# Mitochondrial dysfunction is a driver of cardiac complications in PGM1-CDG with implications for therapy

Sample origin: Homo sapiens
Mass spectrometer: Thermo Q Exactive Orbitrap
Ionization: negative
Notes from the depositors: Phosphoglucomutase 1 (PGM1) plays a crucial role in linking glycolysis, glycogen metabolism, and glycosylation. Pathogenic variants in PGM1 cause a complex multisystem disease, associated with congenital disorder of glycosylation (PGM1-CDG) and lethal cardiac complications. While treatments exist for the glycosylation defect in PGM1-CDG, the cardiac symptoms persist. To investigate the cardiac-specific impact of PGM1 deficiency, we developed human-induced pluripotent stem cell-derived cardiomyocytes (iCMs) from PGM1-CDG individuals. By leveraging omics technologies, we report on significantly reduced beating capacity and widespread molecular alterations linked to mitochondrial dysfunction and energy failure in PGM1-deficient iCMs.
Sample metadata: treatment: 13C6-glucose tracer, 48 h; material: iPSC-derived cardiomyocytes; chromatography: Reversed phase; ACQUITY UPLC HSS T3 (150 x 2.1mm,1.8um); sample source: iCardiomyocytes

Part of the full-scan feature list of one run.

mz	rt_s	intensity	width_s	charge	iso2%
141.017	46	1.1e7	3	-	-
116.929	46	6.2e6	2	-	-
115.921	46	2.3e6	2	-	-
322.187	46	4.4e5	2	-	-
87.045	47	1.3e7	6	1	-
73.030	47	3.6e6	6	-	-
100.934	47	7.2e6	2	-	-
233.867	47	6.6e6	3	-	-
117.929	47	5.5e6	5	1	-
232.869	47	3.8e6	3	-	-
132.924	47	3.7e6	3	-	-
99.926	47	3.5e6	3	-	-
131.944	47	2.0e6	2	-	-
101.061	47	1.9e6	9	-	-
307.904	47	1.7e6	2	-	-
113.926	47	1.6e6	3	-	-
234.865	47	1.4e6	3	1	-
118.927	47	1.4e6	8	-	-
200.859	47	1.1e6	2	-	-
117.919	47	1.1e6	2	-	-
230.869	47	8.4e5	2	-	-
293.888	47	5.9e5	3	-	-
216.854	48	1.8e6	3	-	-
174.934	49	1.2e6	11	-	-
72.009	50	7.5e5	29	-	-
158.939	53	9.7e6	6	-	-
177.968	53	4.3e6	5	-	-
117.929	53	3.2e6	7	-	-
155.002	53	1.3e6	10	-	-
141.017	54	7.2e6	2	-	-
249.978	54	2.9e6	4	1	-
377.985	55	1.9e6	4	-	-
376.987	55	1.5e6	4	-	-
335.974	55	1.2e6	4	-	-
236.992	55	6.6e5	4	-	-
363.969	55	5.5e5	4	-	-
378.982	55	4.5e5	4	-	-
334.976	55	4.4e5	4	-	-
187.010	56	3.3e6	4	1	13
202.027	56	3.0e6	4	1	6
